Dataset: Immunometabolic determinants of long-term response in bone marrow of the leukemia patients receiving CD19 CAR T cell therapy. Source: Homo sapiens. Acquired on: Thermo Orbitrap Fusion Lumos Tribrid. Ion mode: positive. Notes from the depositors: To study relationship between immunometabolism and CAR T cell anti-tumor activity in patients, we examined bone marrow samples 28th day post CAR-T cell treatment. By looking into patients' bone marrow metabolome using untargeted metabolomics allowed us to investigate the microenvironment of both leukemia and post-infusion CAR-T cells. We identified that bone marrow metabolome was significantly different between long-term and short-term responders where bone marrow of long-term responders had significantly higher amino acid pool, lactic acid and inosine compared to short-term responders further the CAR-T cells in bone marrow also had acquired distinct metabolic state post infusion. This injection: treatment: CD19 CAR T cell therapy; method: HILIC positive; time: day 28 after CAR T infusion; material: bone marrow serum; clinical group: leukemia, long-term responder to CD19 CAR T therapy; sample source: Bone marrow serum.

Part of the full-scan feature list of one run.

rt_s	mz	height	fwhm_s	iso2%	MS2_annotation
306	125.1073	2.6e6	10	-	C7H13N2+
306	428.3732	2.2e6	5	-
307	426.3579	1.7e7	5	-	C25H48NO4+
309	166.0723	3.9e6	11	-	7-MeG, C6H7N5O [M+H]+
310	424.3422	1.2e7	5	-	C25H46NO4+
311	400.3421	1.9e7	4	4	C23H46NO4+
312	398.3265	4.7e6	4	-	CAR 16:1, C23H43NO4 [M+H]+
315	370.2951	1.1e7	4	-	CAR 14:1, C21H39NO4 [M+H]+
315	372.3107	4.4e6	3	-
316	316.2483	6.6e6	7	-	CAR 10:0, C17H33NO4 [M+H]+
316	313.1549	5.1e6	7	-	C18H20N2O3 [M+H]+
317	703.5741	2.2e7	4	9
318	701.5588	1.0e7	3	-	C39H78N2O6P+
318	368.2794	6.8e6	3	-	C21H38NO4+
319	675.5430	4.6e6	4	11	SM 32:1;O2, C37H75N2O6P [M+H]+
319	247.1666	5.7e6	21	-	C12H19N6+
320	344.2795	9.4e6	3	3
320	468.3083	5.6e6	13	6	LPC 14:0, C22H46NO7P [M+H]+
321	342.2639	1.3e7	4	-	C19H36NO4+
321	159.0764	5.2e6	13	-
322	111.0553	1.3e7	30	-	C5H7N2O+
322	174.1026	5.6e6	4	-
323	480.3447	7.0e6	4	-	C24H51NO6P+
323	74.0964	2.8e6	4	-
323	340.2482	2.2e6	5	-
325	184.0734	9.6e6	5	-	C5H15NO4P+
326	316.2483	1.6e7	5	-	CAR 10:0, C17H33NO4 [M+H]+
326	568.3393	5.1e6	4	-
327	524.3707	1.9e8	4	6
327	544.3395	1.6e7	4	-
327	546.3546	1.3e7	4	-
327	386.2901	2.4e6	7	-	CAR 14:1;O, C21H39NO5 [M+H]+
328	522.3553	1.2e8	4	-	LPC 18:1, C26H52NO7P [M+H]+
328	314.2329	1.0e7	6	-	CAR 10:1, C17H31NO4 [M+H]+
328	271.2422	2.6e6	3	-	C20H31+
329	510.3555	1.1e7	4	-
329	178.2870	2.8e6	4	-
329	542.3229	2.3e6	5	-
329	520.3400	1.9e8	3	-
329	124.0870	2.9e6	3	-
329	578.3940	2.0e6	3	-
330	496.3401	1.4e9	3	5	LPC 16:0, C24H50NO7P [M+H]+
330	554.3929	1.5e7	3	8
330	518.3225	1.2e7	4	-	C24H50NNaO7P+
330	178.2892	9.4e6	2	-
330	508.3762	6.6e6	3	-
330	478.3291	5.5e6	3	-
330	104.1069	3.1e6	5	-
330	124.0841	2.9e6	3	-
330	436.3059	9.0e6	2	30
330	574.3154	2.4e6	3	-
331	494.3246	3.6e7	3	-
331	482.3243	9.7e6	2	4
332	482.3605	1.6e7	2	4	LPC O-16:0, C24H52NO6P [M+H]+
332	111.0553	1.0e7	9	-	C5H7N2O+
333	468.3083	3.5e7	2	4	LPC 14:0, C22H46NO7P [M+H]+
333	188.0707	8.5e6	6	-
333	305.1974	2.5e6	7	-
333	312.2172	2.1e6	6	-
333	526.2924	3.5e6	2	-	C27H45NO7P+
333	627.5343	2.7e6	2	26
334	247.1442	2.4e7	6	-
334	502.2923	6.4e6	2	-
334	480.3080	8.5e6	2	-	LPE 18:1, C23H46NO7P [M+H]+
335	74.0965	7.5e6	2	-
336	478.2925	1.8e7	2	-
336	310.2014	1.8e7	6	2	CAR 10:3, C17H27NO4 [M+H]+
336	454.2926	1.4e7	2	4	C21H45NO7P+
337	288.2170	9.1e6	3	2
338	286.1399	2.6e6	9	-
339	86.0964	1.8e7	3	-
340	459.2505	2.6e6	2	-
341	512.3343	6.3e6	4	5
341	74.0964	9.5e6	8	-
342	480.3319	4.4e6	3	-
343	286.2014	2.9e7	2	1	C15H28NO4+
343	74.0964	9.7e6	9	-
344	226.0936	4.4e6	5	-	C8H12N5O3+
344	152.0567	2.3e6	5	-
345	247.1666	5.2e6	8	-
345	118.1226	2.8e6	11	-	C6H16NO+
345	414.3004	2.6e6	2	-	C26H40NO3+
348	105.1099	3.7e7	3	-
350	104.1069	6.1e8	5	-
350	260.1857	4.8e6	2	-	C13H26NO4+
351	104.1071	1.5e8	3	-
351	458.3476	4.3e6	3	4	CAR 18:1;O2, C25H47NO6 [M+H]+
351	118.1226	2.6e6	8	-	C6H16NO+
351	402.2851	2.3e6	3	-
354	74.0964	7.3e6	9	-
359	104.1070	2.2e7	2	-	C5H14NO+
360	280.1544	3.4e6	3	-	C15H22NO4+
362	246.1700	2.9e6	6	-
368	265.1183	4.4e7	2	1	Phenylacetylglutamine, C13H16N2O4 [M+H]+
368	172.1332	4.0e7	4	-
368	154.1226	5.6e6	4	-	C9H16NO+
368	130.0498	5.2e6	2	-
368	287.1003	2.5e6	2	-	C13H16N2NaO4+
368	436.2441	2.0e6	2	-
368	323.1714	2.3e6	2	-
